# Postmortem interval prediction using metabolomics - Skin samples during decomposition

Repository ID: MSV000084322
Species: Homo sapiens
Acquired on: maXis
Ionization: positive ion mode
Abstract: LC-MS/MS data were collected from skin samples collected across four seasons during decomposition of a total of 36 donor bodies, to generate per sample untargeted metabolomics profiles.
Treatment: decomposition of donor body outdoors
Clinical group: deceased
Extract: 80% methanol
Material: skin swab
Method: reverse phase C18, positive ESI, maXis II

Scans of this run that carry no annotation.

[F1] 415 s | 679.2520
MZ: [677.476, 366.133, 365.136, 355.278, 338.108, 337.105, 295.228, 251.123, 243.093, 195.100, 184.071]
RelativeIntensity: [25, 15, 100, 8, 7, 49, 3, 3, 2, 4, 2]

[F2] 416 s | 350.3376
MZ: [350.343, 348.318, 348.282, 348.249, 333.294, 303.230, 268.267, 198.186, 193.097, 170.159, 158.078, 151.093, 95.081, 88.103]
RelativeIntensity: [100, 6, 9, 20, 11, 6, 6, 6, 6, 5, 5, 17, 8, 5]

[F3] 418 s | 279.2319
MZ: [263.244, 263.230, 262.221, 261.229, 245.220, 219.121, 175.111, 137.136, 133.105, 111.077, 97.096, 95.085, 81.069, 79.046]
RelativeIntensity: [51, 54, 52, 50, 94, 51, 51, 50, 52, 59, 52, 100, 83, 47]

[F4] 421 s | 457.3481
MZ: [457.350, 455.392, 454.373, 439.328, 389.160, 340.233, 319.247, 298.286, 285.238, 249.185, 172.103, 125.132, 121.101, 95.088]
RelativeIntensity: [100, 5, 4, 4, 4, 4, 4, 4, 4, 4, 3, 3, 4, 3]

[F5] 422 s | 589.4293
MZ: [589.430, 587.413, 587.305, 428.338, 410.334, 409.348, 295.229, 277.222, 233.081, 221.152, 195.144, 179.138, 172.122, 159.060]
RelativeIntensity: [100, 4, 3, 3, 4, 5, 6, 4, 3, 3, 3, 3, 3, 3]

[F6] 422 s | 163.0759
MZ: [123.066, 106.008, 105.035]
RelativeIntensity: [81, 90, 100]

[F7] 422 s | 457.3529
MZ: [457.349, 455.396, 455.358, 455.311, 439.355, 421.311, 333.250, 313.265, 279.238, 229.165, 213.152, 207.179, 135.084, 123.120]
RelativeIntensity: [100, 5, 6, 3, 5, 4, 4, 3, 4, 4, 4, 5, 4, 5]

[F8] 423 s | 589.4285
MZ: [589.428, 587.355, 571.407, 409.360, 337.095, 335.251, 333.304, 296.236, 295.227, 293.215, 277.213, 257.264, 257.224, 256.260]
RelativeIntensity: [100, 5, 6, 5, 9, 4, 6, 10, 5, 4, 11, 5, 4, 23]

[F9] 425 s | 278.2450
MZ: [278.245, 263.238, 260.214, 260.174, 253.241, 232.098, 209.149, 193.153, 173.131, 172.961, 135.115, 127.114, 125.100, 95.084]
RelativeIntensity: [100, 10, 9, 16, 14, 8, 10, 10, 19, 11, 25, 11, 13, 8]

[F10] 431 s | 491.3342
MZ: [489.332, 488.348, 474.271, 457.327, 439.209, 407.259, 371.213, 320.274, 307.267, 239.099, 212.101, 211.094, 170.088, 121.057]
RelativeIntensity: [37, 24, 27, 21, 39, 20, 26, 23, 29, 20, 66, 100, 20, 21]

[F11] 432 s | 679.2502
MZ: [677.479, 677.397, 677.232, 676.519, 676.415, 366.137, 366.100, 365.135, 338.110, 337.105, 262.113, 247.124, 177.085]
RelativeIntensity: [46, 7, 3, 3, 3, 20, 5, 100, 8, 47, 2, 2, 2]

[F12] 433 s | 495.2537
MZ: [495.253, 493.333, 493.267, 492.366, 440.204, 439.180, 383.133, 383.101, 383.084, 279.219, 216.163, 201.156, 139.112, 98.059]
RelativeIntensity: [100, 75, 10, 8, 11, 11, 19, 9, 9, 11, 9, 12, 8, 8]

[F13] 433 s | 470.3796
MZ: [455.347, 453.348, 451.329, 411.318, 314.288, 300.262, 299.276, 298.274, 298.227, 285.241, 189.109, 171.097, 139.112, 100.114]
RelativeIntensity: [7, 8, 6, 7, 5, 6, 24, 100, 14, 5, 13, 9, 5, 4]

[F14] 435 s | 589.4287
MZ: [589.425, 413.343, 411.362, 339.288, 311.244, 311.219, 305.257, 304.266, 295.224, 279.228, 277.215, 277.167, 240.202, 109.098]
RelativeIntensity: [100, 3, 8, 3, 5, 3, 4, 7, 7, 5, 5, 3, 3, 3]

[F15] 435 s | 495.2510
MZ: [495.256, 493.339, 493.318, 493.264, 492.354, 439.194, 383.124, 235.254, 211.086, 201.121, 184.128, 184.052, 167.063, 101.056]
RelativeIntensity: [100, 10, 10, 3, 3, 12, 4, 2, 3, 3, 3, 3, 2, 3]

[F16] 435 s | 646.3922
MZ: [366.137, 365.136, 351.209, 337.103, 333.228, 319.230, 281.130, 251.123, 247.129, 247.111, 221.115, 212.140, 207.100, 195.096]
RelativeIntensity: [17, 45, 33, 100, 14, 13, 18, 29, 14, 13, 19, 12, 11, 26]

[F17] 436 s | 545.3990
MZ: [545.399, 543.392, 543.316, 339.296, 338.114, 337.095, 333.239, 319.200, 234.078, 233.078, 229.108, 191.079, 115.081, 107.091]
RelativeIntensity: [100, 4, 3, 4, 4, 12, 4, 2, 4, 6, 3, 3, 2, 2]

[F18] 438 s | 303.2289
MZ: [301.218, 244.237, 146.090, 145.087, 89.026]
RelativeIntensity: [22, 12, 37, 100, 30]

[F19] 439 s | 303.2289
MZ: [225.152, 185.089, 175.075, 164.147, 154.200, 146.074, 145.088, 89.021]
RelativeIntensity: [58, 40, 55, 73, 17, 100, 73, 90]

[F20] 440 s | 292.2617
MZ: [292.263, 275.155, 274.188, 231.197, 192.129, 164.120, 161.049, 151.015, 139.100, 132.002]
RelativeIntensity: [100, 36, 12, 14, 15, 15, 15, 15, 16, 19]

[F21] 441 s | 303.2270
MZ: [303.224, 257.708, 145.065]
RelativeIntensity: [100, 4, 20]

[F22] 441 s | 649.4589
MZ: [649.462, 647.431, 365.129, 351.214, 338.106, 337.104, 322.244, 321.241, 251.128, 234.126, 221.112, 209.113, 207.097, 195.101]
RelativeIntensity: [15, 12, 6, 8, 17, 100, 9, 10, 25, 11, 11, 10, 24, 7]

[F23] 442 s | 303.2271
MZ: [303.225, 248.162, 202.065, 201.147, 193.137, 146.091, 145.089, 145.058, 107.073, 107.036, 89.055]
RelativeIntensity: [100, 4, 8, 6, 9, 12, 13, 14, 13, 17, 8]

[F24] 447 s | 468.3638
MZ: [466.391, 466.306, 450.296, 298.279, 295.224, 293.210, 277.200, 251.127, 228.070, 189.134, 188.128, 155.125, 154.124, 95.089]
RelativeIntensity: [9, 17, 9, 10, 14, 11, 13, 9, 10, 19, 100, 16, 94, 36]

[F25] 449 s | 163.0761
MZ: [163.075, 105.038]
RelativeIntensity: [100, 20]

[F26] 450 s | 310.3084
MZ: [310.307, 308.302, 308.281, 308.258, 293.217, 279.220, 262.189, 251.194, 237.208, 228.139, 170.152, 163.100, 156.137, 107.085]
RelativeIntensity: [100, 11, 7, 8, 13, 10, 7, 8, 7, 8, 15, 7, 9, 8]

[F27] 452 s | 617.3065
MZ: [617.304, 615.441, 561.245, 389.163, 337.102, 331.093, 315.092, 315.053, 275.021, 269.137, 259.038, 179.068, 177.029, 151.108]
RelativeIntensity: [100, 5, 7, 9, 10, 4, 13, 4, 4, 14, 5, 4, 4, 4]

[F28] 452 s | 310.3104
MZ: [310.310, 308.299, 262.226, 227.138, 193.127, 189.082, 184.172, 173.115, 170.148, 168.137, 167.142, 128.108, 119.072, 83.078]
RelativeIntensity: [100, 48, 9, 7, 7, 7, 11, 7, 7, 8, 8, 7, 7, 10]

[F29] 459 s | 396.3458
MZ: [396.340, 378.336, 351.346, 350.346, 157.103, 142.133, 140.068, 135.116, 134.111, 133.096, 132.103, 97.101, 95.084, 86.096]
RelativeIntensity: [79, 15, 12, 16, 4, 4, 4, 6, 4, 11, 100, 4, 5, 36]

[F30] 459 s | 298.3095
MZ: [298.306, 296.298, 279.222, 275.253, 258.253, 258.189, 257.248, 257.203, 245.234, 239.233, 228.232, 179.168, 156.140, 137.131]
RelativeIntensity: [100, 16, 8, 6, 8, 5, 43, 9, 5, 19, 17, 5, 4, 4]

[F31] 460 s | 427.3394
MZ: [427.338, 425.347, 411.324, 409.352, 407.363, 279.229, 275.204, 265.203, 189.218, 166.072, 149.038, 143.067, 139.154, 120.077]
RelativeIntensity: [100, 12, 6, 7, 6, 6, 7, 6, 6, 7, 8, 6, 6, 8]

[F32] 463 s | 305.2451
MZ: [305.241, 303.148, 265.266, 235.093, 204.151, 173.079, 145.089, 145.072, 123.112, 97.105, 95.082]
RelativeIntensity: [100, 5, 5, 3, 5, 8, 11, 5, 9, 7, 6]

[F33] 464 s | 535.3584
MZ: [535.363, 533.444, 533.381, 533.305, 532.434, 515.389, 371.089, 335.244, 335.226, 325.204, 256.187, 250.153, 239.079, 195.112]
RelativeIntensity: [100, 8, 71, 23, 6, 11, 11, 7, 8, 7, 8, 6, 7, 7]

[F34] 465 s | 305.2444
MZ: [303.231, 303.125, 260.202, 247.172, 243.132, 220.160, 111.120]
RelativeIntensity: [72, 58, 51, 26, 85, 100, 89]

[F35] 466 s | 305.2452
MZ: [305.241, 303.111, 302.179, 276.285, 202.147, 201.149, 188.844, 162.074, 145.079, 107.065, 79.927]
RelativeIntensity: [100, 12, 7, 11, 11, 18, 8, 15, 20, 18, 11]

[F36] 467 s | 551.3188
MZ: [551.318, 549.445, 549.379, 548.480, 495.251, 477.227, 452.264, 451.257, 449.227, 421.175, 391.265, 339.289, 253.172, 211.096]
RelativeIntensity: [100, 4, 42, 3, 3, 4, 3, 5, 5, 4, 4, 4, 3, 6]

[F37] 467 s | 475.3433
MZ: [475.337, 473.346, 473.310, 455.387, 443.372, 313.284, 294.248, 277.209, 231.142, 217.130, 204.139, 199.138, 195.094, 99.084]
RelativeIntensity: [100, 25, 13, 22, 13, 18, 19, 13, 12, 21, 14, 12, 66, 13]

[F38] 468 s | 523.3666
MZ: [521.327, 521.258, 507.388, 506.332, 504.448, 483.358, 465.259, 295.240, 277.217, 258.120, 243.130, 240.131, 152.054, 125.096]
RelativeIntensity: [100, 33, 30, 24, 24, 33, 24, 25, 40, 24, 33, 24, 24, 59]

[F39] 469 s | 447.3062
MZ: [445.363, 445.302, 445.223, 356.250, 333.112, 315.092, 304.235, 304.168, 303.229, 275.195, 265.224, 174.974, 167.069, 111.119]
RelativeIntensity: [7, 6, 20, 3, 4, 8, 19, 4, 100, 16, 3, 4, 3, 3]

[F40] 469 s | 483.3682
MZ: [483.371, 481.356, 480.349, 465.327, 464.359, 202.143, 186.148, 173.119, 169.145, 168.138, 155.110, 143.090, 125.136, 99.084]
RelativeIntensity: [53, 24, 17, 14, 13, 53, 17, 40, 28, 100, 15, 13, 13, 15]

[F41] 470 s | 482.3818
MZ: [482.379, 480.349, 277.215, 265.251, 203.143, 202.146, 187.136, 185.137, 185.111, 173.118, 168.139, 155.108, 109.097, 96.050]
RelativeIntensity: [33, 15, 11, 23, 11, 73, 14, 24, 13, 56, 100, 10, 17, 10]

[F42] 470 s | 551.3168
MZ: [551.316, 549.449, 549.374, 549.256, 548.366, 535.400, 477.238, 457.272, 449.244, 345.237, 293.217, 269.226, 267.119, 101.067]
RelativeIntensity: [100, 6, 79, 17, 6, 5, 9, 6, 7, 5, 5, 5, 6, 5]

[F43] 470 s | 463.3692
MZ: [463.376, 461.329, 446.381, 446.329, 445.362, 427.365, 417.396, 408.341, 343.328, 209.112, 184.165, 181.088, 177.088, 168.130]
RelativeIntensity: [31, 16, 14, 15, 100, 19, 14, 14, 24, 19, 17, 18, 41, 16]

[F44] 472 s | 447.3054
MZ: [445.369, 445.336, 445.223, 431.342, 304.234, 303.231, 287.089, 282.299, 263.148, 260.946, 177.024, 167.069, 149.134, 132.083]
RelativeIntensity: [15, 14, 44, 6, 14, 100, 10, 6, 8, 8, 6, 13, 7, 6]

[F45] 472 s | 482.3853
MZ: [464.350, 311.268, 294.209, 233.161, 203.105, 202.138, 186.139, 185.138, 169.105, 168.138, 155.110, 109.101, 95.082, 93.067]
RelativeIntensity: [19, 16, 14, 13, 15, 19, 26, 23, 18, 100, 22, 22, 14, 13]

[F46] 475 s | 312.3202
MZ: [312.325, 310.314, 310.225, 295.226, 242.250, 211.164, 201.147, 191.133, 149.060, 133.096, 127.920, 123.120, 85.093, 81.070]
RelativeIntensity: [100, 7, 8, 12, 13, 7, 6, 6, 26, 8, 8, 7, 8, 8]

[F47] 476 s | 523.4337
MZ: [521.395, 507.378, 296.212, 295.223, 283.266, 277.216, 221.152, 211.205, 195.142, 189.119, 131.097, 122.064, 111.085, 107.089]
RelativeIntensity: [27, 33, 25, 100, 25, 65, 37, 67, 48, 31, 27, 21, 23, 21]

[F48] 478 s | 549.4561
MZ: [547.359, 477.242, 431.346, 377.342, 337.105, 295.227, 277.219, 237.221, 195.102, 189.114, 189.088, 177.124, 133.099, 121.102]
RelativeIntensity: [20, 19, 18, 18, 15, 81, 100, 55, 14, 35, 15, 18, 20, 23]

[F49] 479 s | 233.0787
MZ: [163.308, 124.080]
RelativeIntensity: [51, 100]

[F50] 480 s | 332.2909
MZ: [332.294, 328.719, 314.244, 149.061, 149.014, 108.077]
RelativeIntensity: [100, 7, 6, 47, 8, 8]

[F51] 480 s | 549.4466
MZ: [549.444, 547.370, 296.226, 295.228, 295.154, 293.209, 278.216, 277.213, 237.223, 213.149, 195.137, 189.111, 179.150, 177.126]
RelativeIntensity: [17, 12, 28, 100, 12, 12, 16, 82, 39, 11, 15, 16, 14, 15]

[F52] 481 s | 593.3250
MZ: [591.448, 590.445, 311.209, 310.268, 297.234, 295.225, 294.213, 293.212, 279.217, 277.216, 251.154, 111.113, 107.089, 95.083]
RelativeIntensity: [100, 68, 29, 30, 28, 29, 29, 96, 30, 32, 35, 34, 31, 33]

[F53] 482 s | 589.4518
MZ: [587.449, 586.438, 411.318, 335.227, 309.189, 294.217, 291.181, 289.186, 277.208, 223.081, 207.111, 195.142, 195.093, 93.075]
RelativeIntensity: [60, 50, 40, 62, 45, 60, 65, 53, 100, 47, 48, 49, 40, 52]

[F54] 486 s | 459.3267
MZ: [459.328, 457.397, 457.357, 457.258, 456.384, 439.367, 429.245, 420.351, 301.218, 297.269, 295.269, 263.222, 235.132, 124.093]
RelativeIntensity: [100, 8, 19, 7, 7, 11, 9, 7, 7, 6, 7, 6, 9, 8]

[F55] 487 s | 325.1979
MZ: [325.202, 323.305, 323.240, 282.259, 267.114, 265.252, 207.134, 171.156, 157.087, 153.117, 129.093, 124.122, 95.087, 86.099]
RelativeIntensity: [100, 5, 5, 7, 8, 11, 3, 5, 10, 7, 8, 11, 8, 7]

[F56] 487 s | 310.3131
MZ: [308.098, 293.210, 291.170, 275.208, 256.268, 255.161, 209.154, 203.107, 184.167, 126.126, 97.063]
RelativeIntensity: [84, 40, 86, 93, 70, 100, 53, 81, 63, 68, 35]

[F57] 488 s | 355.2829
MZ: [353.283, 331.309, 327.176, 322.189, 313.260, 309.144, 277.181, 262.126, 255.159, 234.149, 157.098, 131.088, 127.077, 97.104]
RelativeIntensity: [67, 42, 56, 100, 81, 90, 33, 25, 72, 64, 88, 58, 90, 82]

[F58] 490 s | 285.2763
MZ: [269.180, 249.275, 218.128, 215.193, 214.195, 151.138, 150.130, 125.097]
RelativeIntensity: [77, 34, 88, 85, 89, 75, 42, 100]

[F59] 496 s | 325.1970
MZ: [325.199, 323.283, 290.176, 288.240, 283.238, 264.135, 256.272, 256.249, 253.150, 235.209, 225.174, 193.111, 155.115]
RelativeIntensity: [100, 17, 12, 9, 10, 9, 7, 7, 11, 7, 9, 8, 9]

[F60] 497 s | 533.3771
MZ: [533.384, 531.387, 497.418, 365.302, 282.261, 279.245, 277.226, 252.132, 235.068, 224.185, 195.099, 189.168, 130.042, 129.060]
RelativeIntensity: [100, 39, 10, 10, 9, 8, 16, 10, 7, 6, 8, 7, 6, 8]

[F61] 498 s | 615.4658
MZ: [615.464, 613.493, 613.444, 613.398, 337.207, 335.199, 321.240, 319.209, 317.214, 303.230, 297.276, 281.271, 274.178, 95.082]
RelativeIntensity: [100, 15, 63, 29, 14, 16, 19, 15, 29, 11, 10, 9, 9, 10]

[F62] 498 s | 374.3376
MZ: [374.334, 357.051, 284.270, 283.256, 149.058]
RelativeIntensity: [100, 4, 7, 3, 7]

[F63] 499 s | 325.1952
MZ: [325.199, 323.288, 323.180, 323.160, 323.127, 285.260, 284.310, 277.116, 271.177]
RelativeIntensity: [100, 10, 8, 7, 5, 7, 9, 8, 4]

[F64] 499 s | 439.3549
MZ: [437.379, 422.345, 421.333, 420.354, 406.277, 352.324, 233.151, 217.194, 200.130, 182.115, 178.137, 151.050, 109.108, 109.034]
RelativeIntensity: [23, 25, 27, 14, 14, 15, 20, 18, 17, 100, 17, 14, 14, 18]

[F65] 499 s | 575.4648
MZ: [575.461, 557.446, 403.357, 389.318, 295.222, 293.213, 279.240, 279.203, 277.216, 275.200, 263.232, 245.229, 195.139, 95.086]
RelativeIntensity: [45, 51, 41, 26, 100, 48, 34, 22, 50, 50, 37, 23, 22, 25]

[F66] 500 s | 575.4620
MZ: [559.471, 295.225, 279.233, 278.212, 277.216, 265.252, 259.201, 249.217, 247.243, 241.198, 189.113, 179.135, 123.115, 119.083]
RelativeIntensity: [11, 79, 9, 15, 100, 15, 10, 10, 9, 9, 18, 11, 10, 10]

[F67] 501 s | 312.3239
MZ: [312.325, 310.323, 310.285, 293.217, 274.185, 247.209, 241.192, 225.084, 183.133, 173.111, 159.084, 149.062, 139.115, 109.102]
RelativeIntensity: [100, 4, 7, 5, 5, 9, 6, 5, 4, 5, 6, 6, 10, 5]

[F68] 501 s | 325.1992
MZ: [309.168, 307.188, 289.267, 284.305, 283.090, 241.220, 233.183, 225.143, 209.191, 199.165, 193.201, 183.103, 137.091, 85.108]
RelativeIntensity: [57, 46, 54, 42, 33, 100, 71, 37, 33, 45, 44, 41, 58, 51]

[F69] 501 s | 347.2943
MZ: [347.294, 345.279, 293.196, 215.148]
RelativeIntensity: [100, 10, 9, 16]

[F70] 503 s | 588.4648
MZ: [588.458, 372.327, 335.222, 333.198, 308.259, 307.212, 306.205, 306.145, 297.242, 295.227, 294.202, 289.192, 288.189, 189.103]
RelativeIntensity: [32, 6, 20, 5, 6, 19, 100, 7, 6, 11, 6, 10, 15, 5]

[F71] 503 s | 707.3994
MZ: [707.397, 653.347, 651.349, 651.308, 579.279, 577.272, 366.131, 365.129, 337.109, 315.033, 297.028, 233.177, 175.131, 117.096]
RelativeIntensity: [100, 4, 5, 6, 3, 5, 3, 12, 12, 5, 3, 3, 7, 4]

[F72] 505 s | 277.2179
MZ: [277.214, 275.279, 231.178, 181.113, 163.148, 152.127, 151.111, 149.136, 139.078, 137.093, 135.124, 120.041, 97.066, 94.076]
RelativeIntensity: [100, 21, 15, 14, 19, 21, 21, 18, 15, 21, 21, 20, 14, 20]

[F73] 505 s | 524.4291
MZ: [524.423, 522.408, 508.417, 507.373, 323.292, 260.187, 242.182, 242.157, 230.178, 197.113, 185.122, 184.126, 184.088, 95.087]
RelativeIntensity: [98, 19, 14, 13, 22, 33, 36, 24, 14, 12, 17, 100, 19, 12]

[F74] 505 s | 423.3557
MZ: [423.358, 421.336, 349.184, 339.257, 328.267, 327.270, 313.254, 271.247, 219.176, 217.195, 205.190, 203.140, 198.989, 160.136]
RelativeIntensity: [100, 44, 25, 27, 19, 46, 21, 21, 33, 23, 27, 21, 18, 24]

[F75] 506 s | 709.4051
MZ: [709.408, 707.513, 707.398, 654.343, 651.323, 579.285, 453.225, 407.251, 377.168, 366.149, 365.127, 337.100, 281.262, 227.131]
RelativeIntensity: [100, 6, 97, 5, 8, 6, 5, 4, 5, 4, 12, 6, 4, 4]

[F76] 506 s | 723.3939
MZ: [723.394, 721.418, 668.333, 667.343, 667.298, 612.295, 611.264, 555.195, 521.277, 499.145, 465.216, 443.081, 421.218, 387.020]
RelativeIntensity: [100, 11, 7, 16, 6, 6, 10, 6, 5, 10, 5, 5, 6, 4]

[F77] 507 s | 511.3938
MZ: [511.392, 509.379, 494.384, 493.395, 493.321, 491.386, 324.298, 324.264, 323.291, 230.145, 229.144, 211.138, 198.147, 155.098]
RelativeIntensity: [6, 6, 8, 28, 5, 5, 17, 4, 44, 15, 100, 4, 5, 4]

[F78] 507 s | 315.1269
MZ: [313.360, 313.329, 313.120, 297.272, 297.243, 279.229, 173.106, 171.095, 167.138, 156.114, 150.067, 149.061, 149.023, 105.034]
RelativeIntensity: [6, 5, 8, 4, 7, 10, 2, 6, 7, 9, 14, 100, 11, 11]

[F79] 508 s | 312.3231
MZ: [312.323, 310.314, 295.224, 275.275, 223.118, 221.116, 193.090, 169.118]
RelativeIntensity: [100, 2, 4, 2, 3, 2, 4, 3]

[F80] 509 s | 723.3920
MZ: [723.391, 721.502, 703.499, 668.335, 668.280, 667.366, 667.316, 611.249, 537.187, 522.267, 521.271, 439.260, 260.175, 227.111]
RelativeIntensity: [100, 4, 4, 7, 4, 4, 6, 12, 5, 4, 4, 4, 4, 6]

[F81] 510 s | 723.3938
MZ: [723.390, 721.529, 721.463, 719.448, 705.524, 681.413, 667.326, 611.277, 521.281, 392.241, 368.979, 337.151, 277.218, 268.115]
RelativeIntensity: [100, 7, 6, 6, 7, 6, 6, 8, 8, 6, 7, 6, 8, 6]

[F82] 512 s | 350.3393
MZ: [350.343, 348.259, 333.294, 329.333, 313.197, 291.322, 252.231, 212.183, 198.181, 182.125, 97.108, 95.090, 87.087, 86.103]
RelativeIntensity: [100, 5, 7, 4, 6, 5, 3, 5, 6, 5, 5, 5, 6, 4]

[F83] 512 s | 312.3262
MZ: [312.323, 310.135, 295.232, 277.235, 271.261, 193.125, 142.121, 97.099]
RelativeIntensity: [100, 8, 6, 10, 7, 11, 12, 9]

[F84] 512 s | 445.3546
MZ: [443.348, 443.295, 427.372, 427.330, 407.382, 205.128, 203.110, 199.109, 197.073, 189.111, 181.078, 165.096, 109.096, 89.054]
RelativeIntensity: [53, 68, 50, 59, 48, 45, 50, 50, 46, 43, 49, 100, 62, 55]

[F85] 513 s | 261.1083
MZ: [261.268, 261.111, 261.063, 261.026]
RelativeIntensity: [2, 100, 10, 6]

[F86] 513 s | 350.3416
MZ: [350.339, 348.294, 348.258, 333.298, 281.145, 240.263, 220.210, 173.089, 160.077, 107.090, 95.089]
RelativeIntensity: [100, 15, 8, 7, 9, 9, 12, 8, 9, 7, 8]

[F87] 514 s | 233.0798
MZ: [233.079, 233.022]
RelativeIntensity: [100, 13]

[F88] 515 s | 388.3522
MZ: [388.351, 386.352, 386.303, 369.324, 368.345, 368.312, 347.305, 230.188, 173.138, 124.130, 123.096, 122.084, 105.076, 105.065]
RelativeIntensity: [100, 24, 14, 9, 14, 10, 7, 8, 10, 9, 8, 18, 9, 9]

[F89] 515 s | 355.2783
MZ: [355.280, 353.329, 353.236, 313.181, 310.295, 263.227, 263.131, 214.106, 187.113, 177.131, 114.092]
RelativeIntensity: [100, 19, 16, 15, 15, 7, 16, 10, 13, 8, 3]

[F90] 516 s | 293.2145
MZ: [293.215, 291.202, 277.227, 224.151, 201.109, 193.185, 165.132, 163.093, 152.115, 151.115, 135.082, 125.103, 123.089, 95.082]
RelativeIntensity: [100, 20, 32, 18, 17, 21, 22, 18, 16, 36, 16, 17, 23, 20]

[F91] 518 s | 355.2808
MZ: [355.279, 353.353, 353.197, 353.083, 317.186, 285.010, 284.282, 277.208, 231.145, 229.151, 223.064, 163.119, 139.152, 96.091]
RelativeIntensity: [100, 17, 16, 10, 8, 13, 13, 12, 11, 13, 13, 10, 11, 23]
